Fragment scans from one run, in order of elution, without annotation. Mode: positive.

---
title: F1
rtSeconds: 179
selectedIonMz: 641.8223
peaks:
  215.1400: 127
  217.1186: 320
  226.1185: 106
  244.1281: 150
  269.1057: 251
  288.1905: 225
  314.1713: 999
  315.1726: 363
  366.1723: 113
  380.1697: 102
  397.1635: 148
  472.2388: 552
  473.2439: 177
  485.2315: 188
  525.2759: 130
  534.2672: 120
  534.7721: 106
  641.8193: 335

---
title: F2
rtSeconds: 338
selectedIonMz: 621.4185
peaks:
  149.0156: 114
  159.0635: 144
  193.0420: 114
  234.0085: 138
  241.1045: 144
  279.1299: 114
  340.0029: 126
  369.4362: 160
  417.1527: 120
  423.7644: 122
  445.1100: 118
  475.9886: 112
  476.0753: 114
  494.3875: 130
  495.3427: 116
  497.5885: 114
  528.9809: 122
  621.4180: 999

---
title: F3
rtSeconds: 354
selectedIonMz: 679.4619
peaks:
  86.1011: 161
  131.0001: 140
  168.2022: 138
  191.0643: 142
  229.1686: 163
  322.1301: 145
  383.0479: 161
  434.9488: 145
  463.2124: 131
  469.1442: 168
  478.8910: 128
  507.9259: 135
  553.8942: 152
  601.8144: 131
  604.0256: 133
  651.8493: 131
  677.4219: 161
  679.4637: 999

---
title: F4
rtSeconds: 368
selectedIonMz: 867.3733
peaks:
  295.1660: 21
  306.0362: 20
  437.1919: 55
  438.2020: 29
  444.9080: 21
  453.1676: 999
  454.1696: 227
  454.2236: 43
  455.1702: 118

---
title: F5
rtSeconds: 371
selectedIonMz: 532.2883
peaks:
  100.9261: 88
  110.0131: 71
  112.0281: 83
  119.0848: 97
  120.0877: 58
  133.0599: 80
  142.9366: 77
  159.0932: 67
  199.0846: 71
  202.0124: 67
  303.1184: 144
  352.9603: 59
  405.0482: 63
  437.1931: 999
  438.1952: 790
  438.2658: 63
  439.2058: 125
  439.2508: 74

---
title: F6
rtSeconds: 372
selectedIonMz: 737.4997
peaks:
  119.0923: 98
  135.0023: 173
  148.1721: 116
  188.9566: 116
  366.2181: 100
  418.1640: 112
  430.8980: 98
  433.1872: 100
  434.2097: 130
  437.1977: 150
  437.2722: 98
  438.1986: 100
  439.2032: 108
  461.5143: 122
  573.3410: 100
  597.5339: 118
  637.1116: 106
  737.5005: 999

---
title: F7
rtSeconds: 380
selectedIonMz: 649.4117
peaks:
  149.0185: 128
  155.0398: 128
  188.9591: 118
  202.0067: 97
  288.0406: 95
  322.0641: 101
  346.1535: 112
  355.9470: 134
  386.0287: 186
  440.3492: 110
  475.2897: 105
  501.3551: 112
  503.7348: 114
  534.1959: 110
  552.1859: 93
  554.2291: 97
  617.3857: 93
  649.4144: 999

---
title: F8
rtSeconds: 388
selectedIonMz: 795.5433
peaks:
  151.0046: 130
  161.0148: 123
  175.1323: 121
  188.9593: 119
  241.0827: 108
  251.1398: 138
  370.1736: 110
  461.2281: 123
  491.2361: 99
  498.9592: 105
  503.1286: 125
  523.3353: 110
  559.2203: 99
  614.1601: 130
  677.8962: 99
  705.0068: 101
  758.9232: 149
  795.5408: 999

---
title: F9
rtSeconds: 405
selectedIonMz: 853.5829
peaks:
  103.8973: 114
  117.0932: 135
  132.9888: 147
  151.0056: 100
  166.9739: 104
  244.9747: 141
  307.1080: 124
  325.2647: 96
  426.9900: 118
  499.4825: 100
  534.7332: 128
  668.9190: 124
  728.9797: 120
  743.0692: 98
  749.9890: 98
  767.8583: 98
  801.5302: 137
  853.5799: 999

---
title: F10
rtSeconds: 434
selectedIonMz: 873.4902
peaks:
  59.0396: 138
  149.0103: 121
  186.9421: 135
  193.9291: 121
  251.0228: 126
  311.2566: 999
  313.2663: 133
  458.2222: 150
  465.2705: 130
  534.8801: 123
  553.3817: 140
  577.5027: 128
  627.4727: 135
  638.2799: 138
  642.3041: 161
  682.8727: 145
  724.8442: 152
  733.0399: 123

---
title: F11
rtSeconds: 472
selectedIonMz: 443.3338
peaks:
  109.1017: 104
  116.0701: 126
  171.0053: 122
  199.0957: 89
  215.0494: 85
  249.1493: 83
  253.1819: 128
  258.0287: 87
  293.7297: 115
  304.1159: 131
  321.0480: 107
  328.6509: 126
  340.3578: 91
  385.1737: 96
  388.1798: 107
  398.2633: 118
  441.1837: 85
  443.3343: 999

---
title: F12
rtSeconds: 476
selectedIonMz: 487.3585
peaks:
  134.9996: 91
  164.9324: 68
  175.0316: 79
  176.0720: 78
  235.0912: 68
  243.1696: 91
  250.9938: 83
  269.0350: 91
  284.1191: 81
  316.3625: 78
  319.9082: 70
  324.2178: 98
  340.1991: 78
  360.0606: 111
  364.9621: 89
  372.3093: 70
  485.4241: 87
  487.3596: 999

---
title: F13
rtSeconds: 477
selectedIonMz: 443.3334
peaks:
  102.0894: 128
  151.0015: 112
  159.1128: 96
  183.1397: 112
  188.0796: 114
  189.0159: 90
  211.9900: 134
  214.0122: 77
  241.1928: 100
  254.8508: 85
  271.1324: 90
  283.1516: 108
  283.2787: 108
  283.7071: 126
  285.9953: 96
  333.1302: 100
  441.3494: 94
  443.3342: 999

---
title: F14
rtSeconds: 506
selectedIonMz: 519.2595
peaks:
  135.0000: 107
  140.0704: 121
  154.9407: 116
  181.1200: 134
  186.1250: 128
  251.0437: 190
  251.0764: 112
  252.0507: 121
  307.1132: 152
  335.1843: 114
  363.1770: 251
  364.1610: 114
  374.3923: 188
  461.3555: 139
  464.2208: 114
  471.2458: 121
  516.3625: 134
  519.2610: 999

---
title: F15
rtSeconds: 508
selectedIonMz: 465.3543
peaks:
  80.9490: 136
  89.0606: 167
  100.0871: 108
  102.0878: 145
  152.9971: 136
  204.9645: 130
  298.2684: 117
  310.8262: 128
  311.2469: 110
  321.1836: 114
  354.2351: 147
  355.2498: 123
  368.3544: 301
  369.3516: 145
  369.3975: 103
  382.9533: 97
  463.3669: 112
  465.3525: 999

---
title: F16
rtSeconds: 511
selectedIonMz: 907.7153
peaks:
  135.0210: 74
  206.9159: 96
  242.2804: 197
  244.1233: 83
  261.1808: 92
  362.9272: 79
  446.8014: 96
  456.7605: 76
  463.3867: 82
  465.3556: 999
  465.4387: 116
  466.3542: 220
  467.2074: 92
  551.3331: 80
  554.3513: 77
  607.3852: 77
  736.4847: 103
  869.0140: 100

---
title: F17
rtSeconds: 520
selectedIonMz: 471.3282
peaks:
  134.9979: 101
  175.0376: 136
  184.8879: 119
  198.9669: 114
  213.1067: 108
  251.0422: 97
  251.0863: 105
  254.9821: 176
  311.2933: 145
  319.1811: 103
  323.1855: 99
  323.9078: 110
  335.0939: 108
  369.3553: 112
  419.2256: 108
  469.2874: 145
  469.3281: 108
  471.3307: 999

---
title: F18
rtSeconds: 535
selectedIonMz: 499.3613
peaks:
  156.9915: 92
  158.9729: 110
  162.0227: 75
  162.9121: 87
  165.0939: 85
  185.8919: 122
  193.1162: 89
  252.8752: 110
  284.2608: 106
  299.1271: 82
  301.1798: 99
  305.1256: 75
  319.9590: 77
  348.7896: 90
  457.3209: 104
  482.2317: 82
  497.2739: 101
  499.3597: 999

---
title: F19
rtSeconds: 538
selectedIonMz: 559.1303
peaks:
  87.0442: 90
  135.1203: 93
  203.1302: 95
  225.0577: 116
  233.1242: 85
  287.8216: 97
  290.1364: 90
  291.1599: 88
  301.2111: 999
  302.2130: 195
  360.0433: 107
  360.7679: 126
  372.1082: 91
  401.1253: 86
  423.0563: 126
  443.1615: 110
  518.1999: 121
  559.1344: 179

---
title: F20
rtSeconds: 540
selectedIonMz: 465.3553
peaks:
  85.1114: 93
  102.0910: 79
  175.0351: 109
  176.9867: 75
  179.0715: 82
  185.9031: 116
  279.2029: 102
  292.1413: 80
  299.0589: 89
  328.3236: 80
  330.9078: 111
  353.2390: 102
  355.2352: 109
  356.3413: 113
  382.3588: 82
  463.2799: 79
  463.3826: 93
  465.3542: 999

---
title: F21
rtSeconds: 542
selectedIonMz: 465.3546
peaks:
  156.9865: 63
  189.1641: 69
  222.1266: 62
  234.1450: 59
  242.8420: 129
  243.2169: 66
  254.2618: 92
  262.0841: 78
  263.2020: 62
  283.1358: 63
  297.7021: 66
  353.2277: 199
  354.2347: 92
  355.0773: 102
  367.2189: 60
  369.6839: 63
  463.2934: 64
  465.3560: 999

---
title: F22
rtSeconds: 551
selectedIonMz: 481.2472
peaks:
  81.0670: 91
  84.0399: 89
  143.9580: 82
  189.9989: 104
  193.9764: 76
  236.8968: 82
  239.9972: 87
  275.0822: 91
  291.1122: 68
  325.3797: 68
  363.2791: 110
  367.1960: 66
  382.1328: 78
  425.1833: 277
  433.1329: 85
  457.3593: 78
  463.3905: 110
  481.2492: 999

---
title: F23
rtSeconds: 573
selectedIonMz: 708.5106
peaks:
  115.0786: 94
  134.9771: 139
  200.9544: 95
  409.3408: 128
  429.2324: 115
  462.7064: 101
  495.2633: 425
  551.3287: 455
  552.3318: 261
  565.5245: 105
  567.5104: 106
  572.6604: 92
  607.3917: 999
  608.3967: 221
  663.4536: 615
  664.4628: 298
  665.4557: 133
  705.5477: 92

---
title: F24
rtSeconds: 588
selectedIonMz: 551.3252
peaks:
  88.0785: 170
  107.0887: 130
  133.0852: 115
  154.9978: 109
  158.8778: 134
  159.1159: 109
  177.1241: 140
  184.8886: 176
  242.8514: 113
  278.1208: 124
  335.2539: 140
  342.3120: 111
  453.0969: 117
  455.3212: 124
  510.3017: 115
  549.3903: 115
  549.4894: 115
  551.3285: 999

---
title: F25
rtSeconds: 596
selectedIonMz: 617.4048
peaks:
  87.0468: 213
  137.0670: 365
  137.0893: 227
  141.1031: 182
  157.0875: 177
  157.1243: 373
  190.9100: 196
  226.1118: 177
  284.8078: 213
  285.8252: 236
  322.9641: 196
  325.1650: 174
  567.1315: 174
  603.5064: 182
  615.3235: 191
  615.5129: 199
  615.5782: 528
  617.4042: 999

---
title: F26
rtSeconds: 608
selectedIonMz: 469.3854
peaks:
  95.9015: 92
  111.0831: 99
  162.0504: 109
  185.8918: 83
  205.1891: 97
  286.1809: 92
  313.8120: 80
  336.1202: 112
  340.8382: 81
  345.8515: 100
  423.3459: 112
  425.2869: 78
  427.3474: 86
  429.3009: 99
  433.1408: 88
  462.3893: 88
  466.3465: 107
  469.3843: 999

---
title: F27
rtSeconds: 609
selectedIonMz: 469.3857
peaks:
  116.0509: 99
  161.1384: 89
  172.1225: 112
  176.0636: 122
  184.8918: 195
  210.0502: 99
  224.8966: 124
  252.8754: 100
  268.1434: 99
  283.0055: 116
  316.9793: 112
  329.1343: 118
  343.1437: 108
  354.3287: 99
  429.3133: 170
  432.2689: 93
  467.3146: 104
  469.3864: 999

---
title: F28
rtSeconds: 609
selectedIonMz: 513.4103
peaks:
  128.9554: 104
  175.0428: 111
  176.0606: 147
  182.9441: 179
  184.8905: 100
  258.1503: 107
  281.8763: 136
  302.1572: 132
  312.9854: 138
  379.8088: 102
  429.2941: 119
  457.2703: 124
  469.3107: 115
  471.0738: 102
  489.8051: 109
  507.4451: 109
  511.3987: 130
  513.4084: 999

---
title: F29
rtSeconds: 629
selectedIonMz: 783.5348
peaks:
  96.0827: 263
  145.0852: 292
  146.0887: 267
  200.1195: 999
  203.1282: 530
  203.1697: 271
  229.1392: 707
  248.8358: 288
  250.1923: 275
  258.1620: 542
  261.1731: 411
  287.1880: 280
  410.8906: 280
  417.2477: 304
  546.1578: 296
  647.3986: 325
  664.4387: 382
  783.5256: 292

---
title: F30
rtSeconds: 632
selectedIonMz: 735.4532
peaks:
  90.9825: 112
  117.0939: 110
  184.0748: 336
  189.1093: 125
  245.0588: 123
  288.9893: 112
  296.8519: 107
  313.2701: 126
  431.0046: 108
  433.0789: 116
  452.2125: 123
  538.3388: 116
  592.5405: 159
  599.5007: 159
  643.5546: 121
  704.4662: 166
  733.5421: 157
  735.4503: 999

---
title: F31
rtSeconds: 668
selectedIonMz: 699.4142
peaks:
  87.0403: 67
  129.0544: 68
  175.0336: 134
  176.0617: 72
  184.8982: 79
  200.9492: 73
  215.1569: 68
  226.9517: 113
  270.9801: 125
  332.2605: 79
  337.1229: 72
  380.2690: 75
  409.7218: 81
  589.2990: 145
  645.3757: 210
  646.3618: 79
  697.5948: 69
  699.4115: 999

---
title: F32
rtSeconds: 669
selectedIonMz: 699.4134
peaks:
  145.0858: 191
  175.1292: 105
  190.9177: 136
  203.1308: 127
  216.9223: 112
  226.9510: 329
  242.8495: 121
  281.8757: 119
  374.9922: 150
  430.2982: 103
  438.7979: 112
  614.8533: 103
  616.1899: 103
  629.3760: 105
  641.5122: 109
  645.3619: 184
  646.3519: 152
  699.4141: 999

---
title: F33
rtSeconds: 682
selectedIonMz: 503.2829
peaks:
  90.9788: 280
  128.9463: 219
  132.9883: 245
  135.0070: 207
  162.0494: 327
  184.8864: 415
  216.9210: 289
  226.9480: 406
  242.2878: 199
  243.0248: 187
  243.9430: 190
  249.0365: 196
  252.8733: 307
  269.0197: 178
  399.2355: 318
  457.2691: 280
  501.3669: 181
  503.2785: 999

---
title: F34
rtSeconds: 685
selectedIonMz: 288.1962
peaks:
  92.9926: 148
  115.0535: 150
  116.1542: 161
  130.0645: 261
  131.0662: 145
  146.0597: 374
  147.0685: 350
  148.0728: 274
  160.0709: 150
  174.0563: 155
  175.0639: 928
  176.0681: 298
  186.0567: 946
  188.0692: 661
  189.1022: 235
  201.0768: 140
  286.1812: 543
  288.1983: 999

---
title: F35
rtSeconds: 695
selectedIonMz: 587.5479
peaks:
  79.0411: 59
  90.9770: 61
  132.1008: 74
  158.9631: 154
  176.0638: 59
  199.1742: 60
  216.9190: 128
  226.9484: 113
  330.8709: 71
  380.9870: 60
  383.1163: 63
  401.0013: 65
  459.3124: 98
  459.3465: 61
  503.2259: 64
  557.4626: 64
  585.9656: 75
  587.5468: 999

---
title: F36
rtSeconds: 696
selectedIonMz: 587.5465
peaks:
  158.9634: 113
  163.0021: 74
  176.0661: 109
  184.9794: 65
  192.1117: 66
  200.9539: 63
  226.9538: 81
  229.1976: 61
  275.1082: 66
  383.1261: 63
  384.8612: 64
  419.0252: 70
  540.8873: 63
  554.4623: 65
  565.8860: 71
  566.3968: 63
  584.4503: 66
  587.5471: 999

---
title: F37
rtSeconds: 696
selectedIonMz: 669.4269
peaks:
  87.0422: 100
  90.9786: 105
  203.1268: 122
  226.9537: 158
  298.9755: 95
  362.9224: 135
  384.9431: 97
  442.9972: 122
  465.0217: 93
  469.9129: 106
  531.9460: 132
  532.9736: 106
  610.3809: 103
  627.0344: 101
  629.3699: 999
  630.3780: 343
  667.5408: 177
  669.4293: 286

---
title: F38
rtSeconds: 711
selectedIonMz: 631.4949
peaks:
  118.0897: 149
  139.0792: 192
  158.9646: 513
  198.9973: 139
  226.9511: 335
  400.3165: 182
  418.2487: 240
  459.1588: 146
  474.3130: 649
  475.3144: 695
  479.2498: 158
  530.3732: 999
  531.3721: 331
  548.7988: 141
  586.4382: 692
  587.4651: 151
  628.3044: 146
  629.1054: 146

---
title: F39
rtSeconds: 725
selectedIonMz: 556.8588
peaks:
  90.9762: 565
  133.0810: 358
  158.0448: 288
  158.9602: 555
  162.0536: 469
  190.9433: 303
  203.1306: 288
  216.9223: 540
  218.9204: 777
  226.9524: 999
  226.9918: 409
  293.8703: 298
  418.2420: 293
  514.4140: 282
  514.9974: 298
  530.8394: 348
  536.9992: 293
  554.4339: 298

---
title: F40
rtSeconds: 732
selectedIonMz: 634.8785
peaks:
  68.9939: 188
  96.9205: 146
  135.0025: 126
  145.0837: 150
  158.9634: 369
  176.0622: 126
  215.0292: 126
  226.9489: 999
  319.1313: 137
  373.3473: 140
  432.8809: 135
  463.2582: 140
  521.4132: 142
  591.4265: 150
  593.0423: 131
  631.4103: 159
  632.3917: 207
  633.3768: 159

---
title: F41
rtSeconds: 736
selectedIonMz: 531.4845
peaks:
  90.9767: 340
  109.0995: 102
  136.0506: 108
  157.0262: 94
  158.9652: 264
  162.0479: 141
  174.0550: 118
  175.0320: 97
  176.0675: 99
  226.9523: 276
  275.2699: 130
  298.3229: 104
  341.1685: 90
  347.9360: 92
  467.2709: 99
  480.2819: 106
  529.3270: 104
  531.4833: 999

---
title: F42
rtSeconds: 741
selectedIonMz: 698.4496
peaks:
  87.0438: 449
  184.8952: 449
  200.1243: 396
  206.1436: 469
  226.9483: 999
  258.1662: 436
  267.9893: 436
  270.9818: 402
  309.6835: 543
  325.1598: 402
  362.9250: 972
  368.8803: 442
  384.9657: 563
  396.9974: 442
  425.9132: 429
  464.9392: 449
  624.3876: 429
  691.8615: 436

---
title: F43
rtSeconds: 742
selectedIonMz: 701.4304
peaks:
  136.0065: 193
  158.9615: 285
  176.0433: 216
  215.0870: 249
  226.9499: 999
  252.8757: 212
  268.8106: 193
  268.9345: 222
  278.9994: 219
  362.9276: 402
  379.2464: 212
  406.9583: 229
  426.1480: 226
  430.9712: 242
  445.7966: 193
  635.4401: 229
  665.1243: 206
  701.4299: 783

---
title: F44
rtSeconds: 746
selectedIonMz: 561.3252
peaks:
  132.9887: 136
  135.0161: 146
  163.9997: 142
  175.0309: 211
  191.0277: 110
  218.9178: 118
  226.9506: 144
  310.3073: 193
  343.2205: 122
  376.6881: 122
  378.8402: 132
  457.3800: 126
  468.3070: 130
  515.3143: 269
  559.3792: 255
  559.4437: 110
  559.5159: 999
  561.3217: 441

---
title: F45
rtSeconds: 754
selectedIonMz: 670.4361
peaks:
  115.0738: 186
  134.0188: 157
  135.0019: 167
  162.0517: 162
  200.9494: 227
  216.9190: 183
  261.0093: 170
  266.9901: 248
  280.9047: 165
  311.0107: 157
  324.2499: 162
  446.9843: 204
  469.0073: 162
  545.3243: 167
  567.9626: 159
  649.1118: 162
  667.3857: 212
  670.4404: 999

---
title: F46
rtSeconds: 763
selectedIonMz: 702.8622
peaks:
  101.0620: 136
  109.1060: 125
  124.0966: 131
  158.9621: 204
  226.9534: 999
  227.9509: 190
  233.1698: 125
  284.8245: 129
  294.9436: 229
  362.9225: 286
  395.9266: 138
  410.7498: 127
  430.9155: 125
  441.2177: 129
  542.7303: 140
  669.4241: 140
  698.9501: 209
  700.4089: 138

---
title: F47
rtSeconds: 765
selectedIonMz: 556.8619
peaks:
  82.9465: 181
  121.9687: 161
  134.0156: 169
  158.9680: 172
  216.9249: 537
  217.9235: 270
  218.9171: 233
  226.9517: 999
  255.9765: 161
  321.1409: 172
  352.8902: 233
  362.9194: 166
  364.9369: 227
  415.0152: 181
  420.8837: 164
  553.3873: 175
  554.4044: 181
  554.8809: 164

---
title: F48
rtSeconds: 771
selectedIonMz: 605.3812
peaks:
  87.0423: 122
  115.0721: 143
  175.0323: 106
  200.9515: 129
  226.9464: 83
  280.1601: 95
  299.0586: 152
  429.0964: 129
  468.1315: 92
  471.9328: 115
  478.2720: 85
  537.3943: 999
  537.4623: 178
  538.2425: 127
  538.3963: 376
  539.3922: 102
  602.4224: 131
  603.4027: 547

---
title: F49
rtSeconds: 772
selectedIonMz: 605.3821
peaks:
  126.8846: 97
  163.0036: 88
  196.0975: 95
  200.9543: 81
  240.1144: 124
  333.0336: 97
  427.3111: 97
  439.8323: 81
  467.2072: 141
  537.3906: 999
  537.4848: 113
  538.3986: 566
  539.3883: 196
  540.4053: 83
  575.3798: 97
  602.5541: 92
  603.4053: 468
  605.3784: 274

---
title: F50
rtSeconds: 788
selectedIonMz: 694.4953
peaks:
  158.9713: 152
  175.1320: 155
  218.9196: 196
  226.9549: 312
  334.8822: 157
  461.9192: 148
  495.2626: 310
  496.2882: 164
  549.4808: 260
  550.4933: 205
  551.3308: 444
  552.3248: 148
  607.3950: 999
  608.3997: 271
  609.4039: 203
  663.4540: 421
  664.4486: 193
  691.4563: 239

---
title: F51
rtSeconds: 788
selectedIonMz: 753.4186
peaks:
  88.1110: 152
  89.1168: 168
  90.0945: 177
  104.0189: 159
  218.9198: 152
  243.9427: 168
  246.9263: 152
  447.8096: 145
  525.1458: 138
  552.3262: 142
  591.5222: 135
  607.3968: 189
  608.4035: 159
  631.2581: 152
  663.5107: 142
  685.4321: 999
  686.4379: 439
  686.5040: 142

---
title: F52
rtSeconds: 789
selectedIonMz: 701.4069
peaks:
  120.9695: 87
  158.9653: 90
  167.0792: 98
  175.0320: 87
  200.9484: 102
  217.9303: 83
  226.9507: 999
  256.9057: 96
  294.9402: 93
  298.0277: 93
  362.9232: 310
  381.8293: 87
  430.9109: 151
  498.8845: 82
  562.4830: 99
  698.4499: 120
  698.9412: 126
  701.4001: 426

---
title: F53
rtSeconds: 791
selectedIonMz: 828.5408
peaks:
  62.9500: 110
  124.0895: 171
  158.9659: 137
  165.1132: 672
  166.0978: 999
  166.1393: 132
  167.1011: 172
  226.9505: 224
  313.2697: 146
  336.9272: 183
  420.8880: 391
  422.8901: 140
  430.9122: 162
  476.9024: 153
  488.8676: 236
  498.9179: 117
  556.5847: 110
  624.8492: 121

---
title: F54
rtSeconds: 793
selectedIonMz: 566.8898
peaks:
  90.9760: 147
  119.8812: 66
  133.0808: 53
  145.0288: 75
  158.9640: 387
  160.9696: 44
  203.8790: 72
  226.9522: 999
  227.9598: 50
  232.9363: 46
  242.9229: 48
  252.8757: 45
  294.9171: 48
  362.9179: 67
  368.9014: 47
  385.9747: 49
  430.9095: 84
  531.3336: 44

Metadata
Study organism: Homo sapiens
Instrument: maXis
Preparation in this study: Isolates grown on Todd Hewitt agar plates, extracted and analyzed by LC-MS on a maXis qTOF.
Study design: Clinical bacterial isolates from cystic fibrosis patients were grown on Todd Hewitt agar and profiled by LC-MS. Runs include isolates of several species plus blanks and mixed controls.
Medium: Todd Hewitt agar
Material: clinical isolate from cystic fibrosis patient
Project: CF Strains Todd Hewitt Agar
Accession: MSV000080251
